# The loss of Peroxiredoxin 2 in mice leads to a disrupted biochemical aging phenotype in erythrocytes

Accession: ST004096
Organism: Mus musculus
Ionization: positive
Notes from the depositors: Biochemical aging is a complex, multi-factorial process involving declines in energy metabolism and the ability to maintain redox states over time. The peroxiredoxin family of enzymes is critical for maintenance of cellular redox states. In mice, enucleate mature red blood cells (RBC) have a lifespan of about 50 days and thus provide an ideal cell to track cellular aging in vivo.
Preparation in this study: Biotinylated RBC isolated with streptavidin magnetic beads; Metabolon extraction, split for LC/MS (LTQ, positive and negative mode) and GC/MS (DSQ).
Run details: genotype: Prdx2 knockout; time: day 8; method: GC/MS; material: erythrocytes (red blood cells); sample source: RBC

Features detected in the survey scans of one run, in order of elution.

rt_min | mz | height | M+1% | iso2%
15.47 | 248.7 | 8.2e4 | - | -
15.47 | 219.2 | 6.0e4 | - | -
15.48 | 283.4 | 1.1e5 | - | -
15.48 | 328.9 | 6.1e4 | - | -
15.48 | 295.2 | 5.9e4 | - | -
15.49 | 77.1 | 9.5e4 | - | -
15.49 | 72.3 | 2.4e5 | - | -
15.50 | 177.0 | 9.7e4 | - | -
15.50 | 430.1 | 8.1e4 | - | -
15.50 | 328.1 | 7.3e4 | - | -
15.50 | 267.9 | 5.9e4 | - | -
15.50 | 340.6 | 1.4e5 | - | -
15.50 | 135.1 | 1.1e5 | - | -
15.51 | 205.8 | 2.3e5 | - | -
15.51 | 266.5 | 7.0e4 | - | -
15.51 | 203.8 | 6.9e4 | - | -
15.51 | 190.4 | 9.7e4 | - | -
15.52 | 95.6 | 1.1e5 | - | -
15.52 | 324.3 | 8.2e4 | - | -
15.52 | 251.0 | 7.8e4 | - | -
15.52 | 279.2 | 7.2e4 | - | -
15.52 | 429.3 | 1.4e5 | - | -
15.52 | 55.1 | 8.0e4 | - | -
15.52 | 134.1 | 5.9e4 | - | -
15.53 | 131.0 | 9.7e4 | - | -
15.53 | 195.1 | 6.5e4 | - | -
15.53 | 145.3 | 6.4e4 | - | -
15.53 | 431.2 | 6.2e4 | - | -
15.54 | 219.2 | 7.4e4 | - | -
15.54 | 91.0 | 7.1e4 | - | -
15.54 | 194.2 | 8.2e4 | - | -
15.54 | 280.2 | 1.0e5 | - | -
15.54 | 326.6 | 9.8e4 | - | -
15.54 | 220.6 | 6.4e4 | - | -
15.54 | 250.3 | 6.3e4 | - | -
15.55 | 130.6 | 6.7e4 | - | -
15.55 | 203.1 | 7.5e4 | - | -
15.55 | 329.1 | 6.7e4 | - | -
15.55 | 284.1 | 6.3e4 | - | -
15.55 | 134.1 | 6.3e4 | - | -
15.55 | 189.2 | 6.2e4 | - | -
15.56 | 89.1 | 6.7e4 | - | -
15.56 | 145.6 | 6.5e4 | - | -
15.56 | 415.0 | 6.4e4 | - | -
15.57 | 59.1 | 1.1e5 | - | -
15.57 | 117.1 | 7.2e4 | - | -
15.57 | 87.2 | 6.7e4 | - | -
15.57 | 401.1 | 6.3e4 | - | -
15.57 | 132.7 | 1.6e5 | - | -
15.58 | 163.1 | 7.6e4 | - | -
15.58 | 251.1 | 7.5e4 | - | -
15.58 | 279.9 | 6.7e4 | - | -
15.58 | 269.1 | 6.7e4 | - | -
15.58 | 254.1 | 5.8e4 | - | -
15.59 | 146.3 | 1.1e5 | - | -
15.59 | 97.2 | 7.5e4 | - | -
15.59 | 279.5 | 8.0e4 | - | -
15.59 | 78.1 | 6.0e4 | - | -
15.60 | 431.2 | 8.7e4 | - | -
15.60 | 210.1 | 8.1e4 | 23 | -
15.60 | 220.2 | 8.0e4 | - | -
15.60 | 223.2 | 5.9e4 | - | -
15.60 | 266.1 | 8.2e4 | - | -
15.61 | 205.3 | 1.4e5 | - | -
15.61 | 268.2 | 7.7e4 | - | -
15.61 | 134.9 | 6.2e4 | - | -
15.62 | 145.3 | 7.9e4 | - | -
15.62 | 401.4 | 6.0e4 | - | -
15.62 | 118.7 | 6.0e4 | - | -
15.62 | 342.7 | 7.6e4 | - | -
15.62 | 430.3 | 6.0e4 | - | -
15.63 | 190.4 | 1.1e5 | - | -
15.63 | 209.9 | 7.2e4 | - | -
15.63 | 194.1 | 6.9e4 | - | -
15.63 | 280.4 | 1.2e5 | - | -
15.64 | 87.1 | 6.1e4 | - | -
15.64 | 324.7 | 9.9e4 | - | -
15.65 | 340.3 | 1.1e5 | - | -
15.65 | 78.1 | 7.2e4 | - | -
15.66 | 132.2 | 1.1e5 | - | -
15.66 | 133.1 | 2.3e5 | - | -
15.66 | 96.5 | 1.0e5 | - | -
15.66 | 133.9 | 9.7e4 | - | -
15.66 | 95.1 | 6.8e4 | - | -
15.67 | 177.2 | 8.6e4 | - | -
15.67 | 295.1 | 7.2e4 | - | -
15.67 | 279.9 | 9.8e4 | - | -
15.68 | 249.2 | 7.4e4 | - | -
15.68 | 339.7 | 6.3e4 | - | -
15.68 | 356.1 | 7.5e4 | - | -
15.69 | 148.1 | 1.6e5 | - | -
15.69 | 197.0 | 6.5e4 | - | -
15.69 | 253.5 | 7.9e4 | - | -
15.69 | 115.1 | 7.3e4 | - | -
15.69 | 176.3 | 6.8e4 | - | -
15.69 | 284.2 | 5.9e4 | - | -
15.69 | 269.2 | 6.0e4 | - | -
15.71 | 95.8 | 1.6e5 | - | -
15.71 | 78.2 | 6.3e4 | - | -
15.71 | 431.3 | 5.8e4 | - | -
15.71 | 343.1 | 1.2e5 | - | -
15.72 | 283.1 | 2.1e5 | - | -
15.72 | 251.1 | 8.3e4 | - | -
15.72 | 145.0 | 7.4e4 | - | -
15.72 | 194.0 | 6.1e4 | - | -
15.73 | 267.1 | 1.8e5 | - | -
15.73 | 326.1 | 8.3e4 | - | -
15.73 | 430.1 | 8.2e4 | - | -
15.73 | 195.2 | 7.6e4 | - | -
15.73 | 210.1 | 7.2e4 | - | -
15.74 | 145.4 | 8.0e4 | - | -
15.74 | 269.2 | 6.6e4 | - | -
15.74 | 189.2 | 5.9e4 | - | -
15.75 | 192.2 | 1.3e5 | - | -
15.75 | 266.2 | 8.4e4 | - | -
15.75 | 146.4 | 1.7e5 | - | -
15.75 | 204.5 | 8.8e4 | - | -
15.76 | 429.1 | 2.0e5 | - | -
15.76 | 325.0 | 1.6e5 | - | -
15.76 | 279.8 | 9.8e4 | - | -
15.76 | 131.4 | 7.5e4 | - | -
15.76 | 209.9 | 6.7e4 | - | -
15.76 | 295.2 | 6.2e4 | - | -
15.76 | 431.2 | 6.1e4 | - | -
15.77 | 205.6 | 1.7e5 | - | -
15.77 | 280.5 | 1.5e5 | - | -
15.77 | 55.2 | 8.5e4 | - | -
15.77 | 328.0 | 7.0e4 | - | -
15.77 | 119.1 | 8.3e4 | - | -
15.77 | 343.1 | 1.5e5 | - | -
15.77 | 204.0 | 6.9e4 | - | -
15.78 | 429.5 | 8.9e4 | - | -
15.78 | 399.2 | 5.8e4 | - | -
15.78 | 327.1 | 2.1e5 | - | -
15.78 | 117.1 | 6.8e4 | - | -
15.79 | 401.0 | 6.1e4 | 44 | -
15.80 | 355.3 | 1.0e5 | - | -
15.80 | 97.0 | 8.8e4 | - | -
15.80 | 103.0 | 7.4e4 | - | -
15.81 | 177.0 | 1.2e5 | - | -
15.81 | 72.0 | 9.4e4 | - | -
15.81 | 264.8 | 1.0e5 | - | -
15.81 | 340.2 | 9.9e4 | - | -
15.82 | 430.0 | 8.8e4 | - | -
15.82 | 328.2 | 8.3e4 | - | -
15.82 | 116.9 | 6.3e4 | - | -
15.83 | 190.2 | 9.3e4 | - | -
15.83 | 356.2 | 7.9e4 | - | -
15.83 | 251.2 | 6.9e4 | - | -
15.84 | 354.6 | 1.0e5 | - | -
15.85 | 341.3 | 2.1e5 | - | -
15.85 | 279.2 | 6.1e4 | - | -
15.85 | 125.1 | 6.0e4 | - | -
15.85 | 134.6 | 6.0e4 | - | -
15.85 | 342.9 | 7.5e4 | - | -
15.85 | 326.5 | 7.2e4 | - | -
15.85 | 197.2 | 5.9e4 | - | -
15.86 | 72.3 | 2.6e5 | - | -
15.86 | 129.1 | 6.9e4 | - | -
15.86 | 268.2 | 6.2e4 | - | -
15.86 | 312.5 | 9.9e4 | - | -
15.87 | 221.2 | 2.2e5 | 27 | 24
15.87 | 146.4 | 1.1e5 | - | -
15.87 | 131.1 | 7.3e4 | - | -
15.87 | 163.0 | 9.9e4 | - | -
15.87 | 145.8 | 6.2e4 | - | -
15.87 | 81.2 | 7.0e4 | - | -
15.87 | 253.2 | 6.3e4 | - | -
15.88 | 265.1 | 1.7e5 | - | -
15.88 | 95.2 | 1.1e5 | - | -
15.88 | 266.0 | 8.3e4 | - | -
15.88 | 128.8 | 8.1e4 | - | -
15.88 | 329.0 | 5.9e4 | - | -
15.88 | 121.1 | 5.8e4 | - | -
15.89 | 204.4 | 8.3e4 | - | -
15.89 | 57.1 | 6.9e4 | - | -
15.89 | 129.4 | 5.9e4 | - | -
15.89 | 118.8 | 1.1e5 | - | -
15.89 | 163.4 | 6.7e4 | - | -
15.89 | 134.0 | 6.3e4 | - | -
15.90 | 310.5 | 9.0e4 | - | -
15.90 | 340.3 | 7.5e4 | - | -
15.90 | 357.1 | 5.8e4 | - | -
15.90 | 210.2 | 8.1e4 | - | -
15.90 | 328.0 | 8.0e4 | - | -
15.90 | 115.1 | 6.7e4 | - | -
15.91 | 194.0 | 5.7e4 | - | -
15.91 | 119.1 | 8.0e4 | - | -
15.92 | 343.3 | 1.1e5 | - | -
15.92 | 132.2 | 7.2e4 | - | -
15.92 | 416.1 | 6.8e4 | - | -
15.92 | 134.6 | 6.4e4 | - | -
15.92 | 251.1 | 9.9e4 | - | -
15.92 | 197.2 | 6.8e4 | - | -
15.93 | 72.3 | 2.6e5 | - | -
15.93 | 95.4 | 9.6e4 | - | -
15.93 | 356.3 | 8.2e4 | - | -
15.93 | 325.1 | 1.7e5 | - | -
15.93 | 249.2 | 9.5e4 | - | -
15.94 | 57.1 | 1.0e5 | - | -
15.94 | 146.1 | 8.1e4 | - | -
15.94 | 647.4 | 5.9e4 | - | -
15.95 | 401.1 | 8.3e4 | - | -
15.95 | 55.1 | 8.3e4 | - | -
15.95 | 118.9 | 8.2e4 | - | -
15.95 | 116.7 | 7.6e4 | - | -
15.95 | 254.2 | 6.2e4 | - | -
15.95 | 82.7 | 5.8e4 | - | -
15.95 | 59.1 | 1.1e5 | - | -
15.95 | 195.1 | 8.8e4 | - | -
15.95 | 310.8 | 7.1e4 | - | -
15.95 | 78.1 | 6.3e4 | - | -
15.96 | 325.1 | 1.5e5 | - | -
15.96 | 96.6 | 1.1e5 | - | -
15.96 | 135.1 | 7.9e4 | - | -
15.96 | 163.1 | 7.1e4 | - | -
15.96 | 339.4 | 7.0e4 | - | -
15.97 | 326.2 | 8.4e4 | - | -
15.97 | 145.2 | 8.0e4 | - | -
15.97 | 356.2 | 5.8e4 | - | -
15.97 | 149.1 | 8.2e4 | - | -
15.97 | 284.2 | 7.6e4 | 27 | -
15.97 | 295.2 | 6.3e4 | 34 | -
15.97 | 70.3 | 6.1e4 | - | -
15.97 | 194.2 | 6.0e4 | - | -
15.98 | 339.9 | 6.2e4 | - | -
15.98 | 298.1 | 5.8e4 | - | -
15.98 | 280.5 | 1.5e5 | - | -
15.98 | 297.2 | 8.1e4 | - | -
15.98 | 223.1 | 6.3e4 | - | -
15.99 | 430.1 | 8.0e4 | - | -
15.99 | 190.0 | 6.7e4 | - | -
15.99 | 178.5 | 6.2e4 | - | -
15.99 | 325.0 | 1.7e5 | - | -
15.99 | 415.1 | 8.6e4 | - | -
15.99 | 343.2 | 7.3e4 | - | -
15.99 | 97.0 | 8.1e4 | - | -
15.99 | 250.2 | 8.0e4 | - | -
16.00 | 148.5 | 7.5e4 | - | -
16.01 | 71.9 | 9.1e4 | - | -
16.01 | 253.1 | 7.7e4 | - | -
16.01 | 279.2 | 6.7e4 | - | -
16.02 | 205.1 | 1.6e5 | - | -
16.02 | 69.0 | 7.4e4 | - | -
16.02 | 119.2 | 6.6e4 | - | -
16.02 | 340.3 | 1.2e5 | - | -
16.02 | 356.0 | 6.4e4 | - | -
16.02 | 220.5 | 6.1e4 | - | -
16.03 | 206.1 | 2.6e5 | - | -
16.03 | 324.7 | 1.2e5 | - | -
16.03 | 326.2 | 1.1e5 | - | -
16.03 | 219.0 | 7.9e4 | - | -
16.04 | 249.0 | 8.7e4 | - | -
16.04 | 118.7 | 8.2e4 | - | -
16.04 | 103.1 | 6.2e4 | - | -
16.04 | 402.0 | 5.8e4 | - | -
16.04 | 279.7 | 8.9e4 | - | -
16.04 | 401.2 | 8.6e4 | - | -
16.05 | 280.3 | 1.0e5 | - | -
16.05 | 268.2 | 6.6e4 | - | -
16.05 | 205.7 | 1.9e5 | - | -
16.06 | 134.9 | 1.2e5 | - | -
16.06 | 55.1 | 8.8e4 | - | -
16.06 | 269.1 | 6.4e4 | - | -
16.06 | 399.0 | 6.7e4 | - | -
16.07 | 194.1 | 7.6e4 | - | -
16.07 | 77.4 | 6.6e4 | - | -
16.07 | 146.3 | 1.2e5 | - | -
16.07 | 210.2 | 6.6e4 | - | -
16.07 | 313.0 | 5.8e4 | - | -
16.08 | 57.1 | 7.5e4 | - | -
16.08 | 71.1 | 7.1e4 | - | -
16.08 | 295.3 | 6.5e4 | 32 | -
16.09 | 77.0 | 7.1e4 | - | -
16.09 | 326.8 | 9.1e4 | - | -
16.09 | 251.1 | 7.5e4 | - | -
16.09 | 204.0 | 6.1e4 | - | -
16.09 | 209.8 | 5.9e4 | - | -
16.10 | 145.3 | 6.5e4 | - | -
16.10 | 219.3 | 7.3e4 | - | -
16.10 | 266.1 | 6.9e4 | - | -
16.10 | 357.0 | 6.4e4 | - | -
16.10 | 162.9 | 6.3e4 | - | -
16.11 | 264.8 | 9.3e4 | - | -
16.11 | 96.9 | 8.5e4 | - | -
16.11 | 415.1 | 8.5e4 | - | -
16.11 | 132.7 | 1.7e5 | - | -
16.11 | 71.4 | 6.2e4 | - | -
16.12 | 340.5 | 2.0e5 | - | -
16.12 | 223.1 | 6.6e4 | - | -
16.12 | 72.0 | 1.1e5 | - | -
16.12 | 204.4 | 6.1e4 | - | -
16.13 | 355.1 | 1.9e5 | - | -
16.13 | 179.1 | 8.0e4 | - | -
16.14 | 190.6 | 1.4e5 | - | -
16.14 | 401.0 | 1.0e5 | - | -
16.14 | 95.3 | 8.4e4 | - | -
16.14 | 344.2 | 6.4e4 | - | -
16.15 | 283.2 | 1.7e5 | - | -
16.15 | 97.1 | 9.6e4 | 12 | -
16.15 | 329.0 | 6.6e4 | - | -
16.16 | 133.3 | 1.4e5 | - | -
16.16 | 102.8 | 6.6e4 | - | -
16.16 | 197.4 | 5.9e4 | - | -
16.16 | 135.1 | 1.1e5 | - | -
16.16 | 161.2 | 6.5e4 | - | -
16.16 | 323.0 | 6.0e4 | - | -
16.17 | 119.0 | 1.1e5 | - | -
16.17 | 327.5 | 8.0e4 | - | -
16.17 | 190.2 | 5.9e4 | - | -
16.17 | 416.0 | 6.5e4 | - | -
16.18 | 356.2 | 6.7e4 | - | -
16.19 | 430.0 | 8.4e4 | - | -
16.19 | 279.9 | 7.8e4 | - | -
16.19 | 121.1 | 6.4e4 | - | -
16.19 | 85.1 | 6.0e4 | - | -
16.19 | 205.3 | 1.6e5 | - | -
16.19 | 401.3 | 6.7e4 | - | -
16.19 | 268.2 | 6.4e4 | - | -
16.20 | 135.2 | 8.5e4 | 15 | -
16.20 | 343.4 | 6.6e4 | - | -
16.20 | 279.2 | 6.0e4 | - | -
16.21 | 269.1 | 7.0e4 | - | -
16.21 | 78.1 | 6.5e4 | - | -
16.21 | 89.1 | 6.5e4 | - | -
16.21 | 235.1 | 6.1e4 | - | -
16.21 | 357.2 | 6.1e4 | - | -
16.22 | 149.1 | 1.2e5 | - | -
16.22 | 266.2 | 5.8e4 | - | -
16.22 | 267.9 | 5.8e4 | - | -
16.22 | 72.2 | 1.4e5 | - | -
16.23 | 55.2 | 6.2e4 | - | -
16.23 | 148.1 | 1.7e5 | - | -
16.23 | 284.3 | 6.1e4 | - | -
16.24 | 134.9 | 7.9e4 | - | -
16.24 | 203.3 | 6.7e4 | - | -
16.24 | 251.1 | 8.6e4 | - | -
16.24 | 327.9 | 6.1e4 | - | -
16.25 | 118.6 | 8.6e4 | - | -
16.25 | 197.2 | 7.3e4 | - | -
16.25 | 59.2 | 1.0e5 | - | -
16.26 | 135.2 | 6.1e4 | - | -
16.26 | 151.1 | 6.1e4 | - | -
16.26 | 249.1 | 8.3e4 | - | -
16.26 | 146.3 | 9.8e4 | - | -
16.26 | 219.2 | 7.1e4 | - | -
16.27 | 430.1 | 1.1e5 | - | -
16.27 | 115.1 | 6.9e4 | - | -
16.27 | 253.3 | 5.9e4 | - | -
16.27 | 117.0 | 7.2e4 | - | -
16.28 | 325.1 | 2.0e5 | - | -
16.28 | 429.2 | 1.5e5 | - | -
16.28 | 204.9 | 1.2e5 | - | -
16.28 | 95.3 | 1.1e5 | - | -
16.28 | 132.2 | 7.9e4 | - | -
16.28 | 135.0 | 8.9e4 | - | -
16.28 | 78.2 | 6.6e4 | - | -
16.28 | 103.8 | 6.1e4 | - | -
16.29 | 179.1 | 6.4e4 | - | -
16.29 | 163.1 | 6.1e4 | - | -
16.29 | 132.7 | 1.8e5 | - | -
16.30 | 190.6 | 2.1e5 | - | -
16.30 | 355.1 | 1.9e5 | - | -
16.30 | 146.1 | 1.1e5 | - | -
16.30 | 134.2 | 7.5e4 | - | -
16.30 | 268.9 | 6.1e4 | - | -
16.31 | 284.1 | 6.3e4 | - | -
16.31 | 145.5 | 6.9e4 | - | -
16.31 | 280.5 | 1.4e5 | - | -
16.31 | 87.1 | 7.7e4 | - | -
16.32 | 340.4 | 1.4e5 | - | -
16.32 | 268.0 | 6.2e4 | - | -
16.32 | 428.4 | 6.8e4 | - | -
16.32 | 269.3 | 6.7e4 | - | -
16.33 | 194.0 | 7.0e4 | - | -
16.33 | 222.1 | 6.6e4 | - | -
16.34 | 145.0 | 6.3e4 | - | -
16.34 | 399.0 | 5.8e4 | - | -
16.34 | 133.0 | 2.4e5 | - | -
16.34 | 146.5 | 1.9e5 | - | -
16.34 | 192.2 | 1.5e5 | - | -
16.34 | 355.4 | 7.2e4 | - | -
16.34 | 431.1 | 5.9e4 | - | -
16.35 | 205.2 | 2.0e5 | - | -
16.35 | 189.0 | 7.7e4 | - | -
16.35 | 253.1 | 6.0e4 | - | -
16.35 | 132.7 | 1.1e5 | - | -
16.35 | 278.9 | 7.0e4 | - | -
16.35 | 284.1 | 6.3e4 | - | -
16.36 | 430.1 | 8.4e4 | - | -
16.36 | 132.1 | 6.6e4 | - | -
16.36 | 328.1 | 5.9e4 | - | -
16.36 | 343.1 | 1.3e5 | - | -
16.36 | 416.0 | 7.8e4 | - | -
16.36 | 268.2 | 7.1e4 | - | -
16.36 | 164.9 | 6.4e4 | - | -
16.36 | 401.2 | 7.7e4 | - | -
16.37 | 326.0 | 1.0e5 | - | -
16.37 | 57.1 | 7.2e4 | - | -
16.37 | 431.1 | 5.8e4 | - | -
